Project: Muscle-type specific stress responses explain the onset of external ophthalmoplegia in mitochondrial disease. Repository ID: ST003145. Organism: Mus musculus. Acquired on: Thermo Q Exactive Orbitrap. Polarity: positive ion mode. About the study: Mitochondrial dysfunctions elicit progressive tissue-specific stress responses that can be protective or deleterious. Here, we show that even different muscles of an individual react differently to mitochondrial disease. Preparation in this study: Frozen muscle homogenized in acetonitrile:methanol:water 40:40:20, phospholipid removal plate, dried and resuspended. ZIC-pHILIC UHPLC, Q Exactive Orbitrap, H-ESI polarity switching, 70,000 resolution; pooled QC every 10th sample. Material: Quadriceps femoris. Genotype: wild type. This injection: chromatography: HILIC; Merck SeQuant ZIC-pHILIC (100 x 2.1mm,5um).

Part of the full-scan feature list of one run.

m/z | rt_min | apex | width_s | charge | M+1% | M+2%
59.049 | 7.98 | 8.6e4 | 12 | - | - | -
118.090 | 8.00 | 1.1e6 | 9 | - | - | -
164.074 | 8.00 | 3.7e5 | 12 | - | - | -
281.153 | 8.00 | 2.5e5 | 12 | - | - | -
150.058 | 8.00 | 2.2e5 | 18 | - | - | -
240.095 | 8.00 | 2.0e5 | 9 | - | - | -
686.353 | 8.00 | 2.0e5 | 13 | 2 | 87 | -
218.175 | 8.00 | 1.9e5 | 27 | - | - | -
118.078 | 8.00 | 1.9e5 | 7 | - | - | -
611.345 | 8.00 | 1.6e5 | 12 | - | - | -
206.139 | 8.00 | 1.0e5 | 18 | - | - | -
623.351 | 8.02 | 2.9e5 | 18 | - | - | -
357.250 | 8.02 | 2.5e5 | 16 | 1 | 25 | -
196.097 | 8.02 | 1.7e5 | 11 | - | - | -
301.151 | 8.02 | 1.7e5 | 13 | - | - | -
270.106 | 8.02 | 9.0e4 | 18 | - | - | -
59.073 | 8.02 | 8.5e4 | 23 | - | - | -
57.058 | 8.02 | 8.5e4 | 9 | - | - | -
253.129 | 8.02 | 8.4e4 | 14 | - | - | -
344.181 | 8.02 | 8.1e4 | 25 | - | - | -
84.081 | 8.04 | 2.8e5 | 5 | - | - | -
739.726 | 8.04 | 2.4e5 | 20 | 1 | 43 | -
235.165 | 8.04 | 1.8e5 | 8 | - | - | -
298.160 | 8.04 | 1.3e5 | 15 | - | - | -
267.059 | 8.04 | 1.2e5 | 12 | - | - | -
229.063 | 8.04 | 9.4e4 | 32 | - | - | -
197.117 | 8.04 | 8.0e4 | 12 | - | - | -
159.113 | 8.06 | 6.7e5 | 13 | 1 | 12 | -
55.055 | 8.06 | 5.1e5 | 9 | - | - | -
246.095 | 8.06 | 4.5e5 | 11 | - | - | -
96.081 | 8.06 | 3.3e5 | 13 | - | - | -
350.217 | 8.06 | 1.6e5 | 12 | - | - | -
226.080 | 8.06 | 1.6e5 | 13 | - | - | -
129.066 | 8.06 | 8.0e4 | 20 | - | - | -
356.218 | 8.08 | 5.2e5 | 14 | 1 | 17 | -
329.174 | 8.08 | 4.3e5 | 18 | - | - | -
147.047 | 8.08 | 2.9e5 | 12 | - | - | -
198.124 | 8.08 | 2.5e5 | 14 | - | - | -
75.055 | 8.08 | 1.8e5 | 5 | - | - | -
341.191 | 8.08 | 1.2e5 | 9 | - | - | -
289.206 | 8.08 | 9.0e4 | 22 | - | - | -
339.176 | 8.08 | 8.8e4 | 9 | - | - | -
206.102 | 8.10 | 1.3e6 | 13 | 1 | 9 | -
301.143 | 8.10 | 7.5e5 | 9 | 1 | 16 | -
118.092 | 8.10 | 6.5e5 | 11 | - | - | -
118.052 | 8.10 | 3.7e5 | 11 | - | - | -
166.053 | 8.10 | 3.6e5 | 13 | - | - | -
118.120 | 8.10 | 3.2e5 | 9 | - | - | -
72.083 | 8.10 | 3.1e5 | 13 | - | - | -
206.046 | 8.10 | 2.1e5 | 9 | - | - | -
73.078 | 8.10 | 1.8e5 | 9 | - | - | -
80.049 | 8.10 | 1.5e5 | 16 | - | - | -
409.181 | 8.10 | 1.2e5 | 7 | - | - | -
76.039 | 8.10 | 8.5e4 | 13 | - | - | -
314.146 | 8.10 | 8.3e4 | 9 | - | - | -
204.098 | 8.12 | 5.4e5 | 16 | - | - | -
297.156 | 8.12 | 5.1e5 | 20 | - | - | -
247.129 | 8.12 | 3.7e5 | 13 | 1 | 23 | -
203.223 | 8.12 | 2.4e5 | 33 | - | - | -
182.102 | 8.12 | 2.0e5 | 9 | - | - | -
375.187 | 8.12 | 1.5e5 | 14 | - | - | -
274.092 | 8.12 | 1.4e5 | 12 | - | - | -
343.163 | 8.12 | 1.3e5 | 11 | - | - | -
313.143 | 8.12 | 1.3e5 | 8 | - | - | -
174.058 | 8.12 | 1.2e5 | 15 | - | - | -
395.151 | 8.12 | 1.1e5 | 9 | - | - | -
261.200 | 8.12 | 9.0e4 | 18 | - | - | -
244.129 | 8.14 | 1.5e6 | 19 | 1 | 15 | -
233.132 | 8.14 | 5.1e5 | 12 | - | - | -
176.128 | 8.14 | 4.8e5 | 19 | - | - | -
118.053 | 8.14 | 3.2e5 | 13 | - | - | -
232.093 | 8.14 | 2.6e5 | 12 | - | - | -
292.103 | 8.14 | 2.4e5 | 11 | - | - | -
260.124 | 8.14 | 1.3e5 | 12 | - | - | -
146.118 | 8.14 | 1.2e5 | 13 | - | - | -
440.130 | 8.14 | 8.9e4 | 9 | - | - | -
650.849 | 8.14 | 8.4e4 | 6 | - | - | -
138.022 | 8.14 | 8.3e4 | 8 | - | - | -
353.192 | 8.14 | 8.2e4 | 7 | - | - | -
123.055 | 8.16 | 1.6e6 | 27 | - | - | -
61.040 | 8.16 | 1.3e6 | 9 | - | - | -
102.091 | 8.16 | 1.2e6 | 13 | - | - | -
84.081 | 8.16 | 8.9e5 | 9 | - | - | -
207.098 | 8.16 | 7.2e5 | 21 | - | - | -
75.055 | 8.16 | 5.9e5 | 12 | - | - | -
147.076 | 8.16 | 5.5e5 | 15 | - | - | -
86.024 | 8.16 | 5.2e5 | 8 | - | - | -
170.048 | 8.16 | 5.1e5 | 11 | - | - | -
210.089 | 8.16 | 5.0e5 | 13 | - | - | -
70.065 | 8.16 | 2.9e5 | 18 | - | - | -
72.083 | 8.16 | 2.4e5 | 9 | - | - | -
101.071 | 8.16 | 1.6e5 | 8 | - | - | -
287.127 | 8.16 | 1.6e5 | 13 | - | - | -
145.097 | 8.16 | 1.5e5 | 19 | - | - | -
162.076 | 8.16 | 1.2e5 | 14 | - | - | -
74.071 | 8.16 | 1.0e5 | 20 | - | - | -
364.171 | 8.18 | 9.4e5 | 9 | 1 | 17 | -
261.145 | 8.18 | 5.4e5 | 23 | - | - | -
212.087 | 8.18 | 3.1e5 | 16 | - | - | -
119.084 | 8.18 | 2.5e5 | 8 | - | - | -
212.082 | 8.18 | 1.3e5 | 19 | - | - | -
104.047 | 8.18 | 8.8e4 | 6 | - | - | -
402.271 | 8.18 | 8.4e4 | 7 | - | - | -
252.119 | 8.20 | 1.7e6 | 12 | 1 | 11 | -
273.048 | 8.20 | 1.4e6 | 14 | 1 | 9 | 9
203.103 | 8.20 | 1.4e6 | 15 | 1 | 9 | -
217.082 | 8.20 | 1.1e6 | 11 | 1 | 12 | -
248.124 | 8.20 | 9.1e5 | 18 | - | - | -
288.203 | 8.20 | 6.1e5 | 21 | - | - | -
260.197 | 8.20 | 5.0e5 | 21 | - | - | -
468.162 | 8.20 | 3.7e5 | 15 | 1 | 14 | -
330.202 | 8.20 | 3.6e5 | 18 | - | - | -
152.057 | 8.20 | 3.1e5 | 12 | - | - | -
491.160 | 8.20 | 2.9e5 | 8 | - | - | -
243.134 | 8.20 | 2.6e5 | 16 | - | - | -
289.114 | 8.20 | 2.1e5 | 11 | - | - | -
405.198 | 8.20 | 1.9e5 | 16 | - | - | -
293.161 | 8.20 | 1.9e5 | 30 | - | - | -
381.161 | 8.20 | 1.8e5 | 8 | - | - | -
230.114 | 8.20 | 1.7e5 | 16 | - | - | -
564.296 | 8.20 | 1.4e5 | 12 | 3 | 88 | -
231.098 | 8.20 | 1.2e5 | 15 | - | - | -
199.181 | 8.20 | 8.6e4 | 14 | - | - | -
317.146 | 8.20 | 8.3e4 | 8 | - | - | -
246.134 | 8.20 | 7.9e4 | 19 | - | - | -
400.115 | 8.22 | 2.7e5 | 13 | - | - | -
341.174 | 8.22 | 2.2e5 | 12 | - | - | -
343.234 | 8.22 | 1.4e5 | 14 | - | - | -
216.123 | 8.22 | 1.2e5 | 14 | - | - | -
338.156 | 8.24 | 1.2e6 | 12 | 1 | 12 | 5
472.288 | 8.24 | 2.4e5 | 13 | - | - | -
280.150 | 8.26 | 9.6e5 | 12 | - | - | -
215.139 | 8.26 | 6.1e5 | 12 | 1 | 9 | -
249.127 | 8.26 | 1.1e5 | 21 | - | - | -
113.035 | 8.26 | 8.4e4 | 13 | - | - | -
166.072 | 8.28 | 9.1e5 | 12 | 1 | 8 | -
86.024 | 8.28 | 2.6e5 | 6 | - | - | -
375.206 | 8.28 | 2.6e5 | 15 | - | - | -
236.648 | 8.28 | 1.7e5 | 9 | 2 | 42 | -
284.197 | 8.28 | 1.0e5 | 13 | - | - | -
146.027 | 8.28 | 8.3e4 | 19 | - | - | -
111.055 | 8.28 | 8.2e4 | 16 | - | - | -
315.158 | 8.30 | 2.3e5 | 12 | - | - | -
172.096 | 8.30 | 1.7e5 | 18 | - | - | -
170.085 | 8.30 | 1.3e5 | 12 | - | - | -
170.100 | 8.30 | 1.2e5 | 6 | - | - | -
277.118 | 8.30 | 8.0e4 | 11 | - | - | -
257.153 | 8.31 | 1.2e5 | 9 | - | - | -
371.240 | 8.33 | 2.1e5 | 25 | - | - | -
277.089 | 8.33 | 1.9e5 | 8 | - | - | -
313.187 | 8.33 | 8.2e4 | 9 | - | - | -
117.074 | 8.35 | 2.1e6 | 4 | - | - | -
61.040 | 8.35 | 1.1e6 | 25 | - | - | -
315.166 | 8.35 | 4.1e5 | 12 | - | - | -
403.182 | 8.35 | 3.5e5 | 13 | - | - | -
350.156 | 8.35 | 3.2e5 | 8 | - | - | -
240.109 | 8.35 | 2.7e5 | 12 | - | - | -
171.090 | 8.35 | 2.3e5 | 14 | - | - | -
272.134 | 8.35 | 2.1e5 | 9 | - | - | -
381.180 | 8.35 | 1.5e5 | 14 | - | - | -
126.103 | 8.35 | 1.3e5 | 14 | - | - | -
203.139 | 8.35 | 9.1e4 | 8 | - | - | -
201.112 | 8.35 | 8.1e4 | 13 | - | - | -
232.124 | 8.37 | 1.4e6 | 12 | 2 | 22 | -
141.084 | 8.37 | 5.2e5 | 5 | - | - | -
125.071 | 8.37 | 1.2e5 | 6 | - | - | -
152.071 | 8.37 | 7.8e4 | 11 | - | - | -
282.146 | 8.39 | 6.4e5 | 9 | 1 | 12 | -
212.103 | 8.39 | 5.1e5 | 9 | - | - | -
214.083 | 8.39 | 2.2e5 | 13 | - | - | -
156.102 | 8.39 | 1.6e5 | 9 | - | - | -
492.229 | 8.39 | 1.0e5 | 5 | - | - | -
96.068 | 8.39 | 9.3e4 | 12 | - | - | -
229.249 | 8.39 | 7.9e4 | 9 | - | - | -
131.082 | 8.41 | 4.9e5 | 11 | - | - | -
133.061 | 8.41 | 4.8e5 | 15 | - | - | -
463.241 | 8.41 | 2.1e5 | 12 | - | - | -
120.066 | 8.41 | 1.4e5 | 30 | - | - | -
510.259 | 8.41 | 1.1e5 | 7 | - | - | -
285.156 | 8.43 | 1.1e6 | 12 | 1 | 18 | -
370.171 | 8.43 | 3.4e5 | 9 | - | - | -
150.078 | 8.43 | 2.5e5 | 14 | - | - | -
403.230 | 8.43 | 1.6e5 | 12 | - | - | -
151.096 | 8.43 | 1.5e5 | 30 | - | - | -
485.234 | 8.43 | 1.4e5 | 8 | - | - | -
286.176 | 8.43 | 1.3e5 | 48 | - | - | -
306.264 | 8.43 | 9.7e4 | 26 | - | - | -
262.128 | 8.45 | 1.9e6 | 11 | 1 | 15 | -
241.129 | 8.45 | 1.1e6 | 13 | 1 | 13 | -
116.103 | 8.45 | 9.6e5 | 8 | - | - | -
116.079 | 8.45 | 4.9e5 | 15 | - | - | -
116.084 | 8.45 | 4.2e5 | 10 | - | - | -
786.163 | 8.45 | 3.3e5 | 12 | - | - | -
115.970 | 8.45 | 2.2e5 | 12 | - | - | -
116.090 | 8.45 | 1.8e5 | 10 | - | - | -
369.177 | 8.45 | 1.4e5 | 8 | - | - | -
213.106 | 8.45 | 9.7e4 | 7 | - | - | -
420.180 | 8.45 | 9.2e4 | 11 | - | - | -
100.112 | 8.45 | 8.4e4 | 23 | - | - | -
231.170 | 8.47 | 7.7e5 | 12 | - | - | -
161.100 | 8.47 | 7.7e5 | 12 | - | - | -
157.097 | 8.47 | 7.1e5 | 14 | 1 | 13 | -
140.038 | 8.47 | 3.8e5 | 9 | - | - | -
138.053 | 8.47 | 3.3e5 | 9 | - | - | -
457.111 | 8.47 | 1.7e5 | 13 | - | - | -
191.626 | 8.47 | 1.6e5 | 14 | - | - | -
168.123 | 8.47 | 1.3e5 | 17 | - | - | -
68.049 | 8.47 | 9.5e4 | 9 | - | - | -
218.102 | 8.47 | 9.2e4 | 15 | - | - | -
111.092 | 8.47 | 8.7e4 | 20 | - | - | -
71.073 | 8.49 | 1.2e5 | 7 | - | - | -
220.093 | 8.49 | 9.3e4 | 8 | - | - | -
73.016 | 8.49 | 8.2e4 | 14 | - | - | -
208.064 | 8.51 | 3.9e5 | 10 | - | - | -
287.135 | 8.51 | 2.9e5 | 20 | - | - | -
71.062 | 8.51 | 1.1e5 | 12 | - | - | -
219.097 | 8.51 | 1.1e5 | 9 | - | - | -
269.150 | 8.51 | 9.8e4 | 9 | - | - | -
70.063 | 8.53 | 3.0e5 | 12 | - | - | -
70.067 | 8.53 | 2.3e5 | 10 | - | - | -
115.050 | 8.53 | 1.9e5 | 18 | - | - | -
116.061 | 8.55 | 5.4e5 | 12 | - | - | -
150.113 | 8.57 | 3.6e5 | 13 | - | - | -
116.085 | 8.57 | 2.9e5 | 15 | - | - | -
329.218 | 8.57 | 1.7e5 | 14 | - | - | -
59.073 | 8.57 | 1.2e5 | 16 | - | - | -
327.158 | 8.59 | 2.1e6 | 19 | 1 | 13 | 7
260.160 | 8.59 | 1.7e6 | 10 | 1 | 14 | -
229.139 | 8.59 | 4.1e5 | 9 | - | - | -
309.148 | 8.59 | 3.3e5 | 15 | - | - | -
134.081 | 8.59 | 2.9e5 | 14 | - | - | -
354.202 | 8.59 | 2.5e5 | 16 | - | - | -
169.028 | 8.59 | 1.6e5 | 13 | - | - | -
230.152 | 8.61 | 1.3e6 | 10 | - | - | -
190.144 | 8.61 | 1.3e6 | 12 | 1 | 13 | -
172.170 | 8.61 | 2.6e5 | 22 | - | - | -
142.086 | 8.61 | 2.2e5 | 21 | - | - | -
57.288 | 8.61 | 2.0e5 | 13 | - | - | -
220.191 | 8.61 | 1.0e5 | 13 | - | - | -
243.109 | 8.63 | 1.1e6 | 14 | 1 | 12 | -
181.086 | 8.63 | 1.5e5 | 7 | - | - | -
136.062 | 8.63 | 1.4e5 | 7 | - | - | -
204.087 | 8.63 | 1.0e5 | 9 | - | - | -
217.107 | 8.65 | 3.4e5 | 19 | - | - | -
234.133 | 8.65 | 3.0e5 | 12 | - | - | -
203.103 | 8.65 | 2.8e5 | 8 | - | - | -
329.005 | 8.65 | 1.6e5 | 10 | - | - | -
144.102 | 8.65 | 1.1e5 | 12 | - | - | -
228.786 | 8.65 | 1.1e5 | 7 | - | - | -
229.064 | 8.67 | 2.8e5 | 12 | - | - | -
229.136 | 8.67 | 2.7e5 | 9 | - | - | -
65.344 | 8.67 | 2.2e5 | 10 | - | - | -
419.177 | 8.67 | 2.1e5 | 13 | - | - | -
229.181 | 8.67 | 1.9e5 | 9 | - | - | -
257.124 | 8.67 | 1.7e5 | 5 | - | - | -
209.154 | 8.67 | 1.5e5 | 20 | - | - | -
208.133 | 8.67 | 1.4e5 | 15 | - | - | -
199.096 | 8.67 | 1.4e5 | 20 | - | - | -
213.123 | 8.67 | 1.1e5 | 9 | - | - | -
65.343 | 8.67 | 1.1e5 | 8 | - | - | -
158.118 | 8.67 | 9.4e4 | 6 | - | - | -
428.036 | 8.67 | 8.5e4 | 7 | - | - | -
152.057 | 8.68 | 1.4e6 | 10 | - | - | -
219.134 | 8.68 | 9.8e5 | 9 | - | - | -
119.049 | 8.68 | 7.8e5 | 5 | - | - | -
213.054 | 8.68 | 2.6e5 | 14 | - | - | -
254.081 | 8.68 | 2.5e5 | 12 | - | - | -
375.187 | 8.68 | 1.5e5 | 9 | - | - | -
120.066 | 8.68 | 7.8e4 | 8 | - | - | -
204.123 | 8.70 | 6.8e5 | 7 | - | - | -
97.040 | 8.70 | 4.9e5 | 31 | - | - | -
247.165 | 8.70 | 3.2e5 | 8 | - | - | -
95.049 | 8.70 | 2.2e5 | 6 | - | - | -
206.102 | 8.70 | 2.2e5 | 8 | - | - | -
107.049 | 8.70 | 1.5e5 | 6 | - | - | -
206.081 | 8.70 | 1.4e5 | 6 | - | - | -
255.134 | 8.70 | 1.4e5 | 6 | - | - | -
262.165 | 8.70 | 1.2e5 | 7 | - | - | -
59.061 | 8.72 | 9.5e5 | 35 | - | - | -
72.081 | 8.72 | 9.1e5 | 15 | - | - | -
81.045 | 8.72 | 8.2e5 | 40 | - | - | -
222.112 | 8.72 | 6.1e5 | 46 | - | - | -
91.054 | 8.72 | 4.3e5 | 7 | - | - | -
128.076 | 8.72 | 4.2e5 | 8 | - | - | -
138.066 | 8.72 | 3.1e5 | 5 | - | - | -
137.060 | 8.72 | 2.9e5 | 7 | - | - | -
121.065 | 8.72 | 2.3e5 | 7 | - | - | -
114.055 | 8.72 | 1.5e5 | 8 | - | - | -
420.212 | 8.72 | 1.5e5 | 6 | - | - | -
256.129 | 8.72 | 1.4e5 | 6 | - | - | -
77.038 | 8.72 | 1.2e5 | 6 | - | - | -
123.044 | 8.74 | 1.8e6 | 10 | 1 | 12 | -
143.082 | 8.74 | 1.8e6 | 9 | 1 | 6 | -
343.234 | 8.74 | 1.6e6 | 10 | 1 | 17 | -
119.049 | 8.74 | 1.2e6 | 7 | 1 | 13 | -
172.121 | 8.74 | 7.4e5 | 10 | - | - | -
363.155 | 8.74 | 5.6e5 | 9 | - | - | -
230.113 | 8.74 | 5.3e5 | 10 | - | - | -
123.040 | 8.74 | 3.0e5 | 41 | - | - | -
329.182 | 8.74 | 2.6e5 | 6 | - | - | -
149.023 | 8.74 | 1.3e5 | 10 | - | - | -
144.066 | 8.76 | 8.8e5 | 9 | - | - | -
284.135 | 8.76 | 7.4e5 | 14 | - | - | -
183.078 | 8.76 | 6.0e5 | 8 | - | - | -
260.197 | 8.76 | 5.1e5 | 13 | - | - | -
364.117 | 8.76 | 2.9e5 | 5 | - | - | -
375.223 | 8.76 | 1.6e5 | 9 | - | - | -
393.169 | 8.78 | 8.9e5 | 12 | - | - | -
288.203 | 8.78 | 5.0e5 | 8 | - | - | -
182.147 | 8.78 | 2.7e5 | 8 | - | - | -
250.051 | 8.78 | 2.1e5 | 8 | - | - | -
161.130 | 8.80 | 2.0e6 | 3 | - | - | -
59.049 | 8.84 | 7.8e5 | 12 | - | - | -
162.333 | 8.84 | 7.5e5 | 10 | - | - | -
102.091 | 8.84 | 6.5e5 | 14 | - | - | -
195.123 | 8.84 | 5.5e5 | 16 | - | - | -
247.129 | 8.84 | 3.5e5 | 13 | - | - | -
160.078 | 8.86 | 1.7e6 | 10 | - | - | -
160.118 | 8.86 | 1.3e6 | 8 | - | - | -
159.917 | 8.86 | 8.7e5 | 12 | - | - | -
161.892 | 8.86 | 7.7e5 | 12 | - | - | -
162.332 | 8.88 | 8.3e5 | 12 | - | - | -
270.120 | 8.90 | 1.8e6 | 10 | - | - | -
58.064 | 8.90 | 1.5e6 | 10 | - | - | -
101.060 | 8.90 | 9.7e5 | 10 | - | - | -
86.060 | 8.90 | 6.9e5 | 23 | - | - | -
91.687 | 8.90 | 6.8e5 | 12 | - | - | -
162.058 | 8.92 | 2.1e6 | 13 | - | - | -
162.169 | 8.92 | 1.8e6 | 8 | - | - | -
162.124 | 8.92 | 1.6e6 | 8 | - | - | -
160.350 | 8.92 | 9.0e5 | 10 | - | - | -
161.894 | 8.92 | 7.3e5 | 10 | - | - | -
85.028 | 8.92 | 5.2e5 | 7 | - | - | -
83.049 | 8.92 | 3.5e5 | 13 | - | - | -
55.054 | 8.94 | 2.1e6 | 14 | - | - | -
162.102 | 8.94 | 1.9e6 | 14 | - | - | -
122.081 | 8.94 | 1.4e6 | 9 | - | - | -
159.919 | 8.94 | 9.1e5 | 10 | - | - | -
162.278 | 8.94 | 5.0e5 | 13 | - | - | -
234.077 | 8.94 | 4.9e5 | 9 | - | - | -
204.098 | 8.96 | 9.7e5 | 13 | - | - | -
163.071 | 8.96 | 7.8e5 | 13 | - | - | -
234.108 | 8.96 | 7.6e5 | 19 | - | - | -
87.044 | 8.96 | 5.0e5 | 6 | - | - | -
174.570 | 8.96 | 3.7e5 | 6 | - | - | -
201.112 | 8.96 | 3.3e5 | 6 | - | - | -
194.118 | 8.98 | 6.6e5 | 130 | - | - | -
178.107 | 8.98 | 4.2e5 | 8 | - | - | -
217.107 | 8.98 | 2.8e5 | 18 | - | - | -
132.102 | 8.99 | 1.9e6 | 13 | - | - | -
275.135 | 8.99 | 1.9e6 | 12 | - | - | -
130.086 | 8.99 | 3.7e5 | 7 | - | - | -
386.195 | 8.99 | 3.3e5 | 5 | - | - | -
74.060 | 8.99 | 2.7e5 | 19 | - | - | -
112.076 | 9.01 | 4.6e5 | 8 | - | - | -
162.076 | 9.01 | 4.1e5 | 7 | - | - | -
291.192 | 9.01 | 4.0e5 | 6 | - | - | -
308.091 | 9.01 | 1.8e5 | 13 | - | - | -
253.121 | 9.01 | 1.5e5 | 5 | - | - | -
344.091 | 9.03 | 1.3e6 | 8 | 1 | 16 | -
274.187 | 9.03 | 3.1e5 | 9 | - | - | -
69.045 | 9.03 | 2.7e5 | 11 | - | - | -
384.188 | 9.03 | 1.8e5 | 8 | - | - | -
216.063 | 9.03 | 1.7e5 | 5 | - | - | -
144.102 | 9.05 | 4.1e5 | 8 | - | - | -
225.131 | 9.05 | 3.4e5 | 16 | - | - | -
142.050 | 9.05 | 2.5e5 | 11 | - | - | -
212.106 | 9.05 | 2.4e5 | 9 | - | - | -
147.022 | 9.05 | 2.1e5 | 8 | - | - | -
334.140 | 9.05 | 2.1e5 | 8 | - | - | -
190.082 | 9.05 | 2.0e5 | 11 | - | - | -
215.094 | 9.05 | 1.6e5 | 13 | - | - | -
158.081 | 9.05 | 1.6e5 | 6 | - | - | -
198.097 | 9.05 | 1.4e5 | 8 | - | - | -
446.225 | 9.05 | 1.4e5 | 8 | - | - | -
269.040 | 9.05 | 1.3e5 | 7 | - | - | -
164.067 | 9.05 | 1.1e5 | 3 | - | - | -
196.170 | 9.05 | 1.1e5 | 11 | - | - | -
173.081 | 9.05 | 8.7e4 | 7 | - | - | -
111.092 | 9.05 | 8.6e4 | 11 | - | - | -
212.012 | 9.05 | 8.4e4 | 12 | - | - | -
341.146 | 9.07 | 6.8e5 | 9 | 1 | 18 | -
141.582 | 9.07 | 6.0e5 | 6 | - | - | -
214.099 | 9.07 | 3.1e5 | 18 | - | - | -
228.098 | 9.07 | 1.6e5 | 6 | - | - | -
56.013 | 9.07 | 1.5e5 | 9 | - | - | -
220.082 | 9.09 | 1.4e6 | 12 | 1 | 9 | -
203.139 | 9.09 | 2.3e5 | 11 | - | - | -
272.134 | 9.09 | 1.9e5 | 15 | - | - | -
136.062 | 9.11 | 3.3e5 | 14 | - | - | -
198.185 | 9.11 | 1.2e5 | 13 | - | - | -
169.086 | 9.11 | 9.8e4 | 9 | - | - | -
217.082 | 9.11 | 9.1e4 | 8 | - | - | -
144.066 | 9.11 | 8.8e4 | 12 | - | - | -
226.107 | 9.11 | 8.7e4 | 9 | - | - | -
184.060 | 9.11 | 7.9e4 | 6 | - | - | -
282.156 | 9.13 | 6.4e5 | 13 | - | - | -
177.043 | 9.13 | 3.1e5 | 8 | - | - | -
179.041 | 9.13 | 3.0e5 | 9 | - | - | -
711.069 | 9.13 | 1.8e5 | 8 | - | - | -
